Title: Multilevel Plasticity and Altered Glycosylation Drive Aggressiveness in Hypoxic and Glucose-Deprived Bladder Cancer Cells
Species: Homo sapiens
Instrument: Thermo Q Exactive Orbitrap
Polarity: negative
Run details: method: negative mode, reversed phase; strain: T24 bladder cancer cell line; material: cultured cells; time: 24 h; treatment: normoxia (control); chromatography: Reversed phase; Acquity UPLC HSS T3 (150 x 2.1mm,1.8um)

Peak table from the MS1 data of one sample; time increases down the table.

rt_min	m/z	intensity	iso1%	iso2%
1.65	248.910	7.3e4	-	-
1.65	195.898	6.9e4	-	-
1.65	116.071	6.8e4	-	-
1.65	234.856	6.7e4	-	-
1.65	279.862	6.0e4	-	-
1.65	290.804	5.9e4	-	-
1.68	159.878	6.0e5	-	-
1.68	182.897	5.7e5	-	-
1.68	168.949	5.5e5	-	-
1.68	103.039	2.1e5	-	-
1.68	150.946	1.5e5	-	-
1.68	205.936	1.5e5	-	-
1.68	306.774	1.1e5	-	-
1.68	318.908	1.0e5	-	-
1.68	218.931	8.1e4	-	-
1.68	204.864	7.6e4	-	-
1.68	242.876	7.2e4	-	-
1.68	213.874	7.0e4	-	-
1.68	270.913	5.7e4	-	-
1.70	288.807	9.0e4	-	-
1.70	135.946	6.5e4	-	-
1.72	168.836	5.0e5	-	-
1.72	131.034	4.8e5	-	-
1.72	238.859	2.1e5	-	-
1.72	80.974	6.2e4	-	-
1.72	259.987	5.8e4	-	-
1.74	289.945	5.3e5	-	-
1.74	147.045	5.1e5	-	-
1.74	190.051	4.1e5	-	-
1.74	207.078	3.6e5	-	-
1.74	284.002	3.5e5	-	-
1.74	309.006	3.1e5	-	-
1.74	326.993	2.6e5	-	-
1.74	174.865	2.6e5	-	-
1.74	218.971	1.6e5	-	-
1.74	240.856	1.5e5	-	-
1.74	168.875	1.5e5	-	-
1.74	129.019	1.3e5	-	-
1.74	178.969	1.1e5	-	-
1.74	187.792	7.0e4	-	-
